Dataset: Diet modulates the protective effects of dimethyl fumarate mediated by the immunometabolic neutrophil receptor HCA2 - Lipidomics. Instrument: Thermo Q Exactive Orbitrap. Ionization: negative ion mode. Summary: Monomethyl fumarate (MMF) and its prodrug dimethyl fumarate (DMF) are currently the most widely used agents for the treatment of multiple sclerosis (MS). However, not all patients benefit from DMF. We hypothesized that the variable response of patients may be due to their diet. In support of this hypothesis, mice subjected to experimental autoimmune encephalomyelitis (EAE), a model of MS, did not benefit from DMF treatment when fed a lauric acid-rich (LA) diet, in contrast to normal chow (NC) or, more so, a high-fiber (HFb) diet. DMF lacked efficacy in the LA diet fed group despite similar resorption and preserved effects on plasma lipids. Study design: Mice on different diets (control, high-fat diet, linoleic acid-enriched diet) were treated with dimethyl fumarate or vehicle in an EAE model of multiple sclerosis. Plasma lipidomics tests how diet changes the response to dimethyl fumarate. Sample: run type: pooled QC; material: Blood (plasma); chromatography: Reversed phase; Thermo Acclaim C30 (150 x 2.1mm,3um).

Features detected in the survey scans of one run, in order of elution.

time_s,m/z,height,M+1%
941,703.6075,1.0e5,-
941,778.6207,9.5e4,52
941,594.5854,7.0e4,52
941,828.5325,6.7e4,-
941,826.5312,6.4e4,-
941,842.6315,5.7e4,-
944,939.6841,2.6e5,57
944,752.5634,2.1e5,42
944,637.5916,1.6e5,-
944,1007.6714,1.5e5,56
944,874.5993,1.4e5,53
944,1075.6591,1.2e5,51
944,970.7313,1.2e5,63
944,1143.6466,1.1e5,56
944,352.8546,1.1e5,-
944,591.5859,1.0e5,36
944,726.5479,9.7e4,41
944,1039.7253,7.9e4,51
944,1010.5740,6.6e4,62
944,654.5836,6.5e4,-
944,1022.6339,6.3e4,61
944,944.7176,6.1e4,-
944,1212.6368,5.8e4,-
944,958.8115,5.7e4,-
944,1090.6225,4.3e4,100
944,1158.6102,3.9e4,-
944,1078.5616,3.9e4,85
944,724.6489,3.6e4,-
946,854.6773,6.9e5,49
946,886.6583,6.3e5,53
946,782.6106,5.5e5,48
946,833.6792,5.1e5,51
946,678.6080,3.3e5,52
946,808.6712,3.0e5,52
946,632.6016,2.8e5,40
946,1036.7568,2.2e5,58
946,498.7859,1.9e5,-
946,512.8014,1.6e5,-
946,668.5789,1.4e5,-
946,850.5994,1.1e5,57
946,901.6660,1.1e5,50
946,811.6733,1.1e5,-
946,954.6467,1.0e5,50
946,773.6567,9.5e4,37
946,990.7501,8.4e4,63
946,922.6613,7.9e4,59
946,1104.7444,7.3e4,-
946,969.6546,6.1e4,-
946,924.6754,5.5e4,-
946,918.5892,5.4e4,-
946,704.4294,4.6e4,-
946,1037.6418,4.6e4,-
946,646.6169,4.4e4,-
946,670.5799,4.3e4,-
946,986.5752,3.9e4,-
946,1054.5628,3.7e4,-
946,693.6259,3.6e4,-
949,812.6665,2.8e5,51
949,856.6249,1.6e5,46
949,695.5984,1.1e5,46
949,744.5952,8.2e4,51
949,892.6473,8.1e4,53
949,885.7137,5.4e4,56
949,918.6648,5.3e4,-
949,662.6124,4.1e4,-
951,676.3990,7.9e4,-
951,884.6035,6.7e4,-
951,875.6580,3.9e4,-
951,640.5373,3.5e4,-
952,674.5886,7.8e5,46
952,701.6080,5.3e5,46
952,816.6159,3.4e5,52
952,500.7863,9.3e4,-
952,514.8016,8.7e4,-
952,942.5860,6.9e4,-
952,648.3675,6.3e4,-
955,752.6048,1.5e5,53
955,800.5174,1.0e5,-
955,790.6007,9.0e4,49
955,802.5160,8.3e4,52
955,728.6456,8.1e4,45
955,766.5562,6.1e4,-
955,698.6325,5.0e4,-
955,798.6014,4.4e4,-
956,877.7041,5.6e5,53
956,842.6756,4.7e5,61
956,958.6843,3.6e5,41
956,780.5943,2.5e5,55
956,830.6743,2.4e5,-
956,796.6691,2.3e5,-
956,880.6681,2.2e5,52
956,794.6081,1.6e5,51
956,946.6932,1.3e5,53
956,1026.6729,1.1e5,-
956,945.6903,1.1e5,-
956,932.7945,9.8e4,63
956,1270.5894,9.6e4,-
956,1094.6604,7.6e4,-
956,669.5811,7.5e4,-
956,817.6780,6.1e4,-
956,907.6872,6.0e4,-
956,1475.5573,5.4e4,-
956,1461.5554,5.3e4,-
956,1013.6784,5.3e4,92
956,1081.6675,4.8e4,-
956,1399.5328,4.5e4,-
956,1393.5620,3.9e4,-
959,1253.6020,6.8e5,58
959,652.5904,2.8e5,55
959,868.6906,2.6e5,60
959,1039.6125,2.1e5,57
959,606.5847,2.0e5,52
959,1782.3276,2.0e5,106
959,1646.3542,1.9e5,111
959,1199.6314,1.9e5,67
959,995.6674,1.9e5,54
959,1714.3382,1.9e5,107
959,1525.5527,1.8e5,68
959,1267.6186,1.7e5,57
959,1986.2861,1.6e5,97
959,1850.3136,1.5e5,123
959,928.6839,1.5e5,22
959,1335.6065,1.5e5,63
959,1403.5945,1.5e5,70
959,1134.6169,1.5e5,50
959,2054.2706,1.4e5,80
959,836.6538,1.4e5,73
959,1918.3029,1.4e5,139
959,930.6551,1.1e5,40
959,1202.6043,1.1e5,52
959,998.6436,1.1e5,43
959,1471.5837,1.1e5,71
959,784.6697,1.1e5,-
959,1221.8226,1.0e5,47
959,1127.5855,9.3e4,45
959,1447.5362,9.1e4,-
959,2190.2409,8.9e4,93
959,1059.5972,8.2e4,67
959,991.6116,8.1e4,61
959,1195.5689,7.9e4,-
959,1043.6234,7.0e4,-
959,1111.6087,6.4e4,53
959,1263.5585,6.3e4,55
959,1515.5243,6.3e4,-
959,1179.5983,5.9e4,-
959,1607.5589,5.7e4,74
959,642.5619,5.7e4,-
959,2045.2470,5.6e4,-
959,1331.5451,5.4e4,-
959,1247.5813,5.4e4,69
959,1162.6506,5.4e4,-
959,889.7073,5.3e4,-
959,1449.5375,5.3e4,-
959,2259.2385,4.8e4,-
959,1005.6231,4.7e4,-
959,1467.5202,4.3e4,-
959,1229.6395,4.1e4,-
959,1413.5477,4.0e4,-
959,1543.5482,3.9e4,-
959,786.6010,3.6e4,-
961,1321.5899,4.7e5,66
961,1389.5772,3.4e5,76
961,1457.5651,2.6e5,62
961,903.6377,2.4e5,52
961,971.6247,2.1e5,57
961,1131.6436,2.0e5,53
961,1063.6555,2.0e5,66
961,1107.6000,1.9e5,58
961,1175.5863,1.9e5,52
961,1243.5744,1.5e5,52
961,896.6779,1.5e5,55
961,862.6684,1.4e5,58
961,1311.5596,1.3e5,65
961,728.5613,1.2e5,-
961,1066.6283,1.2e5,58
961,1379.5478,1.1e5,74
961,822.6858,1.1e5,61
961,744.5582,1.0e5,33
961,1539.5704,9.4e4,66
961,2122.2624,8.4e4,148
961,1338.5786,6.9e4,70
961,936.6760,6.6e4,61
961,1406.5649,6.0e4,58
961,845.7462,6.0e4,-
961,2068.2837,5.8e4,-
961,1257.5894,5.3e4,-
961,1315.5681,5.3e4,-
961,975.6366,5.0e4,-
961,2327.2199,4.7e4,-
961,845.5698,4.6e4,-
961,1451.5432,4.2e4,-
961,1325.5770,4.1e4,-
961,946.7333,3.9e4,-
961,1977.2623,3.9e4,-
961,1651.4949,3.7e4,-
961,2136.2734,3.5e4,88
963,866.6311,1.7e5,68
963,1593.5385,1.1e5,74
963,1661.5304,7.9e4,64
963,898.5931,7.2e4,-
963,1583.5066,6.2e4,-
963,962.7271,5.9e4,-
963,1474.5517,5.6e4,-
963,1271.5937,4.8e4,-
963,1675.5458,4.4e4,73
963,869.6483,3.9e4,-
964,1527.5595,5.9e4,-
964,1448.5398,4.7e4,-
964,1729.5169,3.8e4,-
964,1542.5417,3.8e4,-
966,858.6384,5.3e4,-
966,1516.5254,4.8e4,77
966,541.4645,4.1e4,-
966,311.2025,3.7e4,-
968,668.6226,1.2e5,40
968,875.6989,6.2e4,-
968,1180.7981,3.6e4,-
969,1284.5399,3.7e4,70
971,944.6025,1.4e5,57
971,1012.5898,1.1e5,71
971,920.6766,1.0e5,61
971,1080.5760,8.1e4,73
971,1148.5659,7.3e4,64
971,1216.5504,4.5e4,79
972,859.6634,7.7e5,46
972,978.6519,3.1e5,66
972,876.6148,2.7e5,57
972,856.6926,1.7e5,-
972,886.7034,1.6e5,47
972,1090.8537,1.1e5,69
972,1046.6402,1.0e5,57
972,960.5649,9.1e4,-
972,900.6122,8.3e4,53
972,770.6095,8.2e4,38
972,1114.6282,6.9e4,-
972,730.5790,6.7e4,-
972,926.6151,6.5e4,-
972,958.5766,5.7e4,-
972,896.5983,5.5e4,-
972,956.6535,5.4e4,-
972,634.6159,4.0e4,-
974,828.6979,7.7e5,51
974,782.6108,4.5e5,46
974,942.6908,3.0e5,52
974,678.6079,2.0e5,45
974,632.6012,1.5e5,-
974,924.6758,1.2e5,-
974,850.5985,9.2e4,60
974,1010.6785,8.9e4,59
974,1056.7445,5.9e4,60
974,668.5794,5.6e4,-
974,968.5998,5.2e4,-
974,695.5980,5.1e4,-
974,918.5880,4.9e4,49
974,778.5812,4.0e4,-
974,1104.5738,3.9e4,-
976,756.5954,6.9e5,45
976,864.6753,2.4e5,56
976,824.5829,1.5e5,48
976,891.6946,1.2e5,50
976,693.5498,1.2e5,-
976,892.5705,7.4e4,-
976,942.8548,7.3e4,-
976,894.6634,6.9e4,68
976,996.8258,6.3e4,-
976,1028.5470,4.5e4,-
976,1036.5853,4.2e4,57
976,1172.5656,3.9e4,-
979,656.8880,3.0e5,12
979,724.8760,2.4e5,12
979,670.9038,1.4e5,-
979,738.8914,1.3e5,13
979,860.8518,1.3e5,-
979,806.8790,1.1e5,-
979,928.8395,9.8e4,-
979,714.8465,9.3e4,-
979,510.8829,8.4e4,-
979,874.8676,8.3e4,-
979,782.8355,7.0e4,-
979,498.7863,6.8e4,-
979,378.1550,6.2e4,-
979,850.8229,5.4e4,-
979,466.9398,5.2e4,-
979,698.8753,4.7e4,-
979,673.8787,4.7e4,-
979,918.8114,4.7e4,-
979,592.8871,4.6e4,-
979,537.9021,4.5e4,-
979,598.8562,4.5e4,-
979,497.1399,4.3e4,-
979,660.8745,4.3e4,-
979,796.8505,4.2e4,-
979,666.8437,4.0e4,-
979,352.8549,4.0e4,-
979,766.8640,4.0e4,-
979,1064.8146,3.9e4,-
979,741.8672,3.8e4,-
979,728.8620,3.7e4,-
979,1096.5348,3.6e4,-
981,1510.9436,6.7e4,81
981,990.6830,4.2e4,-
981,565.1278,3.5e4,-
984,922.6957,2.4e5,55
984,723.5982,1.5e5,48
984,820.6493,9.6e4,49
984,1010.8445,4.3e4,-
984,852.6146,4.0e4,-
987,806.6100,6.5e5,53
987,874.5997,1.4e5,58
987,1018.7464,1.1e5,68
987,682.6394,7.2e4,-
987,791.5845,7.1e4,-
987,942.5879,7.1e4,62
987,1010.5754,6.4e4,57
987,972.7398,6.0e4,-
987,1078.5633,5.1e4,-
987,728.6449,5.0e4,-
987,1086.7345,4.8e4,-
989,791.5396,3.6e5,48
989,781.5105,2.6e5,-
989,732.5948,1.7e5,54
989,783.5084,1.1e5,-
989,678.6432,7.8e4,50
989,724.6484,6.4e4,-
989,970.6176,5.0e4,-
989,734.8309,4.4e4,-
989,800.5840,4.2e4,-
989,1038.6039,3.5e4,-
991,810.5187,3.2e5,52
991,808.5217,2.9e5,49
991,894.5846,2.6e5,44
991,706.6375,2.0e5,55
991,940.8000,1.9e5,64
991,736.6484,1.9e5,54
991,774.5287,1.7e5,46
991,774.5605,1.5e5,50
991,1163.7543,1.1e5,61
991,902.6288,9.7e4,71
991,769.6491,8.5e4,-
991,1234.5224,7.8e4,51
991,728.5391,5.4e4,-
991,771.4814,5.4e4,-
991,1122.7706,5.3e4,-
991,1021.6850,4.3e4,-
991,654.6067,3.9e4,-
991,1020.5307,3.5e4,-
994,826.5974,5.1e5,42
994,826.6798,4.8e5,55
994,872.6847,4.3e5,54
994,885.7099,2.8e5,57
994,847.6955,2.3e5,48
994,962.5723,2.0e5,57
994,1030.5605,1.6e5,57
994,940.6712,1.4e5,-
994,900.6704,1.3e5,65
994,729.5462,1.2e5,37
994,1098.5482,1.1e5,57
994,1166.5358,8.4e4,61
994,953.6984,6.4e4,65
994,1302.5110,6.3e4,-
994,1370.4979,4.8e4,-
994,1008.6640,4.7e4,-
994,630.8884,4.1e4,-
994,648.8568,3.6e4,-
996,686.4273,8.4e4,-
996,964.6632,7.9e4,-
996,726.5634,7.2e4,-
997,688.6029,7.0e5,45
997,896.6776,4.1e5,59
997,715.6228,3.6e5,42
1000,782.6080,2.6e5,52
1000,784.5028,2.0e5,-
1000,755.4936,1.7e5,-
1000,914.6896,1.5e5,66
1000,832.6096,1.1e5,-
1000,780.5875,7.4e4,-
1003,710.6312,3.5e5,-
1003,914.7822,3.3e5,56
1003,734.5920,2.9e5,-
1003,765.5220,2.5e5,-
1003,1349.6204,2.3e5,62
1003,1148.6280,2.0e5,52
1003,876.6118,1.9e5,55
1003,748.5425,1.6e5,-
1003,782.5089,1.5e5,-
1003,862.6572,1.5e5,58
1003,1352.5908,1.2e5,63
1003,680.6197,1.2e5,-
1003,2164.2999,1.2e5,97
1003,1073.6083,1.2e5,-
1003,946.8079,1.1e5,-
1003,844.6888,9.9e4,-
1003,1141.5972,9.8e4,64
1003,904.7125,8.6e4,-
1003,1675.5453,8.5e4,-
1003,1345.5583,8.3e4,-
1003,800.6159,6.9e4,-
1003,1008.7415,6.6e4,68
1003,1006.6266,6.1e4,-
1003,1475.5669,6.1e4,-
